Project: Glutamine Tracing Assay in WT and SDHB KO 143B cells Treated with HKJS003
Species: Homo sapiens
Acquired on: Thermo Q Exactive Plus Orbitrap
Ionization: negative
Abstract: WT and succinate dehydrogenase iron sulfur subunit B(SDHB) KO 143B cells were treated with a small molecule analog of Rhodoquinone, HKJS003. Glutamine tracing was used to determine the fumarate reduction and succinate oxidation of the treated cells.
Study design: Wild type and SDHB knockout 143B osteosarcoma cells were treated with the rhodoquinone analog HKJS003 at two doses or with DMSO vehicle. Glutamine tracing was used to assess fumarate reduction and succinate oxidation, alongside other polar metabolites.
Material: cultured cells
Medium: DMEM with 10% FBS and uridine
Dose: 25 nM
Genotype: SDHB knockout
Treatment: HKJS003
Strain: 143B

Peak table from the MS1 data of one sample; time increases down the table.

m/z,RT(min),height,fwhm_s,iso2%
196.062,8.73,3.4e5,7,-
205.073,8.73,3.4e5,8,-
201.078,8.73,3.3e5,14,-
225.089,8.73,3.2e5,7,-
89.013,8.73,3.0e5,7,-
326.112,8.73,3.0e5,8,-
200.057,8.73,2.9e5,11,-
200.094,8.73,2.8e5,11,-
241.084,8.73,2.8e5,4,-
135.067,8.73,2.5e5,11,-
142.040,8.73,2.5e5,7,-
120.019,8.73,2.4e5,7,-
110.984,8.73,2.2e5,10,-
203.093,8.73,2.2e5,8,-
240.089,8.73,2.1e5,4,-
226.073,8.73,2.0e5,4,-
237.089,8.73,2.0e5,8,-
119.029,8.73,2.0e5,10,-
224.094,8.73,1.8e5,4,-
96.055,8.73,1.8e5,7,-
227.105,8.73,1.8e5,3,-
239.105,8.73,1.7e5,7,-
229.084,8.73,1.7e5,4,-
166.061,8.73,1.6e5,13,-
321.095,8.73,1.6e5,10,-
108.044,8.73,1.6e5,11,-
176.082,8.73,1.6e5,10,-
218.068,8.73,1.5e5,7,-
242.105,8.73,1.4e5,3,-
322.091,8.73,1.4e5,4,-
251.105,8.73,1.3e5,3,-
258.100,8.73,1.3e5,9,-
223.074,8.73,1.2e5,4,-
269.116,8.73,1.2e5,8,-
165.040,8.73,1.2e5,8,-
98.035,8.73,1.2e5,8,-
256.085,8.73,1.1e5,3,-
222.078,8.73,1.1e5,6,-
468.130,8.73,1.1e5,10,-
267.100,8.73,1.0e5,6,-
282.111,8.73,1.0e5,4,-
231.100,8.73,1.0e5,7,-
249.089,8.73,9.4e4,6,-
239.069,8.73,8.6e4,4,-
285.111,8.73,8.5e4,7,-
246.100,8.73,8.4e4,6,-
389.098,8.73,7.8e4,6,-
224.058,8.73,7.0e4,3,-
361.048,8.73,6.6e4,8,-
225.990,8.73,6.3e4,7,-
250.094,8.73,5.9e4,6,-
276.101,8.73,5.8e4,3,-
320.098,8.73,1.2e5,10,-
325.102,8.73,5.3e4,13,-
325.115,8.75,2.7e5,9,-
118.032,8.75,2.2e5,20,-
162.078,8.75,1.7e5,10,-
168.027,8.75,1.5e5,13,-
213.017,8.75,1.3e5,6,-
75.027,8.75,1.2e5,10,-
327.109,8.75,1.1e5,11,-
323.109,8.75,1.0e5,7,-
388.101,8.75,9.6e4,5,-
348.093,8.75,6.8e4,7,-
360.050,8.75,6.1e4,10,-
273.111,8.75,5.1e4,6,-
280.983,8.75,5.0e4,4,-
343.065,8.75,4.8e4,6,-
489.143,8.76,5.0e4,16,-
267.072,8.78,1.6e5,6,-
182.963,8.78,1.5e5,52,-
330.109,8.78,1.3e5,8,-
98.966,8.78,1.3e5,36,-
172.142,8.78,1.3e5,17,-
397.115,8.78,1.2e5,8,-
160.043,8.78,9.3e4,7,-
88.003,8.78,8.0e4,44,-
329.112,8.80,1.7e5,6,-
332.122,8.80,1.3e5,7,-
115.050,8.80,9.5e4,8,-
222.078,8.80,8.8e4,4,-
254.105,8.80,8.2e4,6,-
266.116,8.80,6.6e4,4,-
229.073,8.80,6.3e4,4,-
279.100,8.80,5.7e4,4,-
226.109,8.80,4.7e4,11,-
333.119,8.80,7.7e4,10,-
180.066,8.82,9.1e4,9,-
301.046,8.82,5.7e4,20,-
169.046,8.85,1.8e5,14,-
159.102,8.85,6.8e4,11,-
245.056,8.85,5.0e4,4,-
244.141,8.85,4.8e4,4,-
284.062,8.85,4.7e4,4,-
343.091,8.85,2.0e5,10,-
218.035,8.87,2.4e5,11,-
154.027,8.87,2.2e5,11,-
178.061,8.87,1.2e5,6,-
117.068,8.87,1.1e5,33,-
138.047,8.87,9.4e4,11,-
